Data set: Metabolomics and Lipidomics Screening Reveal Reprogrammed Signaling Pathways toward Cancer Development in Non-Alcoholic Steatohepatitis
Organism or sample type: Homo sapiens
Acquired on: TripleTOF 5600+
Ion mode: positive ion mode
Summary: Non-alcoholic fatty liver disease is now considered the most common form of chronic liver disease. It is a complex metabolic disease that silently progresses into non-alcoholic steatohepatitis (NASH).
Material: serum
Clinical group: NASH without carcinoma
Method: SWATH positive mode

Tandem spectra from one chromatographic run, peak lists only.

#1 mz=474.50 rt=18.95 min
467.2626 100
297.1303 90
371.2094 85
241.0716 78
459.3175 74
463.3465 71
341.0206 68
445.3271 61
465.2510 59
465.3479 56
461.3273 56
445.1152 52
184.0746 44
466.2569 44
369.1906 44
429.0910 43
455.2235 41
399.2967 39

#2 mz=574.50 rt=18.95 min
157.1235 100
215.1660 31
565.3352 29
561.3397 25
341.3068 24
99.0817 22
569.3096 21
563.3510 21
57.0349 18
554.3538 16
562.3171 15
559.2779 14
564.3589 13
553.4182 12
560.3148 12
558.3538 11
569.4363 11
570.3798 11

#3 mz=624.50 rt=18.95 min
619.3847 100
620.3904 32
621.3859 21
610.1887 17
355.0721 12
616.1778 12
603.4064 11
611.1893 11
600.4645 10
341.3058 10
612.1878 9
605.3568 8
622.3911 6
583.3176 5
617.1769 5
617.3904 5
356.0709 4
606.3505 4

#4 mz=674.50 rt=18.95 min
227.2034 100
664.4482 98
665.3953 90
654.4548 85
660.4056 68
616.1710 61
655.4456 60
669.3176 59
657.3884 59
341.0198 56
429.0960 55
663.4295 54
652.4112 52
672.4222 51
659.4020 47
661.4133 46
655.3199 44
637.4209 42

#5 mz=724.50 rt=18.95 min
184.0715 100
719.3969 58
717.3782 28
709.4429 27
717.5439 25
703.3987 24
716.5152 24
708.4805 24
718.5422 22
701.3843 21
706.5328 20
710.4213 18
704.4464 17
716.4410 16
705.4634 15
702.3961 15
703.5488 13
721.4030 13

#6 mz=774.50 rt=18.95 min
758.5701 100
759.5748 48
184.0725 42
760.5827 33
761.5916 10
763.4243 7
756.5554 6
737.4536 6
770.5087 4
762.6027 4
752.5067 4
185.0754 4
768.5947 3
760.2282 3
757.5498 3
758.2254 3
761.4298 3

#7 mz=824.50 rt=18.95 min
820.5293 100
808.5965 87
821.5273 70
806.5691 64
184.0741 62
822.5264 58
809.5890 51
810.5933 49
804.5527 36
811.5968 36
809.4680 29
807.5626 26
807.4572 24
805.5497 20
808.4661 19
812.6140 16
813.3788 14
761.4442 13

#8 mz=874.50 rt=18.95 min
857.4899 100
858.3781 100
851.4988 97
855.5130 95
856.5295 88
872.4758 70
870.4739 65
872.5685 61
857.5830 60
871.4274 56
863.6102 56
865.5184 56
863.5092 53
796.5166 53
437.2209 53
854.5052 48
862.6202 44
862.5437 42

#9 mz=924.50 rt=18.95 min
922.6074 100
921.9948 75
905.5677 68
909.4914 60
920.5181 58
902.5198 56
901.5294 56
678.4293 55
915.3697 54
907.5752 52
917.3233 50
907.5092 50
824.2533 49
886.2131 49
784.2750 48
904.5917 45
906.2805 43
528.5307 43

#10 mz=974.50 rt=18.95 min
958.1560 100
970.4752 85
955.5978 84
916.1475 82
962.6328 77
902.1935 75
965.5903 70
972.1179 69
961.4172 69
951.5718 69
955.3577 69
960.5504 61
955.4905 61
951.4229 53
810.2899 53
676.3823 51
867.2386 51
962.1321 50

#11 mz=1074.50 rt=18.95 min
1067.5294 100
948.1255 63
1066.6206 60
796.5234 52
1060.9623 47
1052.6106 40
1061.3600 40
820.5120 35
1059.6722 33
1058.3624 33
960.1564 32
1056.4305 30
1027.4636 30
1070.7452 27
1066.4362 27
1060.6792 27
1058.8586 27
1059.7319 27

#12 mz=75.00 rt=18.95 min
59.0506 100
69.0443 30
53.0022 13
61.0353 10
70.0639 9
72.0836 8
53.0389 7
60.0511 7
60.0790 5
56.0492 5
51.0210 4
58.0680 3
73.0630 3

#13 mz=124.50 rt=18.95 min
118.0861 100
58.0646 57
59.0482 29
121.0276 18
65.0384 17
122.0960 15
59.0721 14
108.0794 11
119.0880 9
91.0542 9
73.0637 8
72.0797 8
79.0533 8
77.0382 7
66.0475 7
114.0898 6
55.0539 6
80.0484 6

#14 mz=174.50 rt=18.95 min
158.1525 100
149.0219 50
135.0422 41
159.1540 26
170.0926 25
162.1074 18
163.0381 17
161.1028 17
105.0685 16
157.0842 16
135.1051 16
93.0665 15
102.0900 15
91.0537 14
171.1436 14
158.0973 14
55.0530 14
159.1007 14

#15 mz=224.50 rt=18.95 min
205.1553 100
149.0214 91
159.0655 52
217.1079 27
220.1854 26
177.1282 25
93.0683 24
222.1087 23
219.1735 23
119.0844 22
204.1359 21
145.0972 20
209.1522 19
207.1767 19
140.9999 19
161.0936 17
177.0551 17
73.0654 17

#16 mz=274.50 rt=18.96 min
149.0220 100
150.0241 11
185.1155 9
129.0529 9
256.2970 9
205.0841 6
259.1933 5
57.0689 4
121.0258 4
270.2769 4
201.0457 3

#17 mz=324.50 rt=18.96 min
240.2705 100
91.0545 53
163.0764 25
304.3018 23
313.2402 20
241.2733 18
147.0808 17
58.0651 13
279.2379 9
112.8969 9
317.2133 9
317.1194 8
305.2534 8
301.1407 7
295.2289 7
305.3023 7
105.0341 6
133.0981 6

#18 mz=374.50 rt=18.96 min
163.0771 100
299.1639 56
149.0240 39
199.0741 38
365.1360 32
351.2013 22
105.0333 20
355.2814 19
347.2625 18
355.0763 16
329.2486 16
365.2764 15
147.0814 13
227.1998 13
335.2715 12
164.0800 12
301.2515 12
112.8971 12

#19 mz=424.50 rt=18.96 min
400.3431 100
407.2851 65
389.2706 62
85.0284 55
411.2515 54
400.2571 53
399.2456 52
401.3422 48
421.2316 46
417.3128 45
409.3005 44
408.2905 34
403.2327 33
413.2586 29
377.3102 28
369.1900 27
415.2391 27
367.2937 26

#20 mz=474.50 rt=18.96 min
463.3369 100
184.0741 91
467.2633 82
241.0696 69
297.1336 62
371.2042 60
465.2489 57
461.3243 57
341.0194 55
445.2859 45
447.3393 45
445.3290 43
465.3538 42
369.1944 40
445.1222 40
462.3235 40
429.0884 39
457.2933 38

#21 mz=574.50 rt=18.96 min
157.1239 100
565.3343 40
215.1649 38
341.3067 37
561.3109 37
99.0817 29
563.3436 27
562.3259 23
57.0336 21
273.2078 20
569.3147 17
564.3500 16
560.3141 16
559.3059 16
517.3869 15
554.3522 15
571.3596 15
569.4319 14

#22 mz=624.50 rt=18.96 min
619.3802 100
620.3855 45
610.1857 26
621.3792 26
611.1800 18
355.0671 17
341.3028 14
616.1769 14
600.4560 13
612.1821 10
583.3191 10
603.4107 9
605.3411 8
613.1835 8
617.4260 6
604.4153 6
221.0849 6
617.1766 5

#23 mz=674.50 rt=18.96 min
616.1755 100
654.4337 86
664.4529 74
665.4225 63
652.4062 62
659.3977 59
227.2016 53
429.0836 50
666.3943 43
663.4050 43
617.1909 43
661.3986 42
653.4272 40
657.3768 39
341.0207 38
651.4031 36
655.3131 36
651.2883 35

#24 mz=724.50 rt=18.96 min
184.0730 100
719.3923 52
706.5445 26
710.4926 25
720.4053 23
713.4249 22
703.5623 22
703.4059 22
709.4716 21
721.4125 21
718.5251 19
708.4794 18
702.4014 18
712.2029 17
227.1997 17
705.3788 16
716.5128 15
719.4583 15

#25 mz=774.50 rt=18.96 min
758.5726 100
184.0745 51
759.5792 51
760.5856 32
761.5923 15
763.4250 8
756.5522 7
770.5083 6
185.0779 5
768.5867 5
757.5526 5
762.5918 4
760.2101 4
758.2197 4
757.4446 4
737.4534 3

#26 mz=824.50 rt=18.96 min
820.5300 100
184.0740 75
806.5757 64
808.5850 47
821.5305 44
810.5949 44
822.5234 43
809.5956 41
804.5553 26
808.4646 25
803.4435 24
807.4617 19
807.5694 19
812.4931 18
811.4871 14
811.6252 14
761.4690 13
227.2022 13

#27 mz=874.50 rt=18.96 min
862.6306 100
857.5360 85
855.5152 80
856.5156 63
853.4623 56
858.6096 52
867.5220 47
851.4500 46
822.6130 45
863.9016 45
869.5522 37
856.4724 35
871.4209 33
852.4927 33
872.5069 30
864.5621 30
871.5121 30
872.8118 30

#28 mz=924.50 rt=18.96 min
907.4724 100
919.5166 65
910.9504 65
922.0132 63
916.5594 60
900.5312 56
906.4960 56
824.2695 56
922.6033 54
692.3718 53
921.5055 51
909.5256 51
917.5600 51
908.2583 51
908.4346 49
808.2930 48
914.2289 46
902.4667 46

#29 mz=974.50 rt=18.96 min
972.5895 100
958.1705 93
957.4688 89
971.5629 83
952.4656 82
952.5539 73
967.9661 71
965.9186 70
964.4901 70
955.5370 60
965.5023 57
962.1330 54
954.5032 54
814.2846 53
970.5244 51
956.3112 51
692.3937 49
956.6149 48

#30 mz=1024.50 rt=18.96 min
1014.6462 100
1001.4624 86
1016.9400 78
1003.6547 78
1005.6025 77
1016.6970 70
1012.6224 69
1013.6237 69
1010.4711 69
1001.2166 69
534.3018 66
1012.0821 65
1008.5259 60
962.1523 59
1012.4637 56
1004.5798 52
1010.6397 52
1011.5588 52
